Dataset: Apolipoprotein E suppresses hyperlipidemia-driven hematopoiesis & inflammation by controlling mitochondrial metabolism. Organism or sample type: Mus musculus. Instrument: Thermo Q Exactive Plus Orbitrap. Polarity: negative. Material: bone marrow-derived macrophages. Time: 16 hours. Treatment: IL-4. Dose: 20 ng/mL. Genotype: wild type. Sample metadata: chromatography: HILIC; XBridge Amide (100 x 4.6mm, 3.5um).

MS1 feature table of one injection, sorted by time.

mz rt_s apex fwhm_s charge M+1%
239.060 444 1.5e5 21 - -
426.989 444 7.4e4 33 - -
254.939 446 2.2e5 35 - -
253.942 446 1.2e5 31 - -
159.947 446 1.0e5 40 - -
202.046 446 8.5e4 16 - -
357.062 446 8.3e4 9 - -
199.954 446 6.3e4 31 - -
174.046 447 4.6e5 7 - -
152.003 447 4.1e5 29 - -
176.043 447 2.9e5 7 - -
200.049 447 2.2e5 17 - -
243.124 447 2.2e5 14 1 15
423.124 447 6.2e4 7 - -
251.945 449 1.4e5 40 - -
840.011 449 7.8e4 29 - -
354.987 451 1.6e5 36 - -
498.325 451 1.5e5 38 - -
497.660 451 1.4e5 40 - -
460.993 451 1.0e5 34 - -
383.485 451 8.6e4 34 - -
488.493 451 7.2e4 34 - -
428.320 452 6.6e4 33 - -
515.327 452 5.1e4 20 - -
641.001 452 5.0e4 38 - -
251.060 454 7.9e4 15 - -
436.488 454 6.6e4 20 - -
659.334 454 5.3e4 26 - -
698.000 454 5.2e4 36 - -
355.985 456 1.9e5 38 - -
500.322 456 1.2e5 36 - -
353.988 456 8.2e4 24 - -
839.013 456 5.9e4 28 - -
658.003 456 5.0e4 22 - -
445.988 456 4.8e4 36 - -
328.485 458 2.1e5 40 - -
330.482 458 2.0e5 41 - -
498.991 458 1.6e5 45 - -
248.980 458 1.6e5 38 - -
696.004 458 1.4e5 33 - -
357.982 458 1.3e5 38 - -
409.987 458 1.3e5 36 - -
246.983 458 1.0e5 36 - -
199.970 458 9.4e4 45 - -
836.018 458 8.8e4 34 - -
517.324 458 7.5e4 20 - -
299.986 458 7.4e4 34 - -
837.516 458 6.6e4 34 - -
659.999 458 6.3e4 15 - -
458.107 459 2.1e5 9 - -
694.672 459 1.8e5 33 - -
327.486 459 1.3e5 38 - -
463.988 459 1.1e5 29 - -
250.976 459 1.0e5 34 - -
489.491 459 8.5e4 27 - -
642.332 459 6.7e4 17 - -
409.321 459 5.5e4 36 - -
445.322 459 5.1e4 36 - -
480.657 459 4.7e4 22 - -
694.007 461 1.3e5 36 - -
517.990 461 1.2e5 20 1 28
382.486 461 1.0e5 34 - -
837.349 461 1.0e5 29 - -
500.988 461 7.5e4 43 - -
110.917 461 6.6e4 38 - -
481.322 461 5.7e4 26 - -
783.678 461 5.6e4 27 - -
410.985 461 5.5e4 33 - -
425.657 461 5.0e4 20 - -
140.976 463 1.2e6 47 - -
142.973 463 1.1e6 47 - -
87.973 463 9.9e5 48 - -
89.970 463 6.3e5 48 - -
193.979 463 6.1e5 47 - -
197.973 463 4.0e5 45 - -
144.970 463 3.5e5 45 - -
356.984 463 1.9e5 38 - -
331.480 463 1.2e5 40 - -
427.655 463 8.0e4 36 - -
426.323 463 5.9e4 27 - -
491.488 463 5.8e4 36 - -
384.484 463 5.6e4 22 - -
496.328 463 5.3e4 36 - -
305.977 463 5.3e4 27 - -
195.976 464 8.3e5 45 - -
128.186 464 2.6e5 25 - -
329.483 464 2.5e5 43 - -
125.947 464 2.2e5 48 - -
462.990 464 1.8e5 38 - -
127.886 464 1.6e5 7 - -
301.983 464 1.6e5 36 - -
106.923 464 1.6e5 38 - -
499.656 464 1.5e5 38 - -
128.029 464 1.4e5 27 - -
62.039 464 1.4e5 15 - -
303.980 464 1.3e5 34 - -
695.337 464 1.2e5 38 - -
696.670 464 1.1e5 33 - -
515.993 464 1.0e5 36 1 39
91.967 464 9.7e4 45 - -
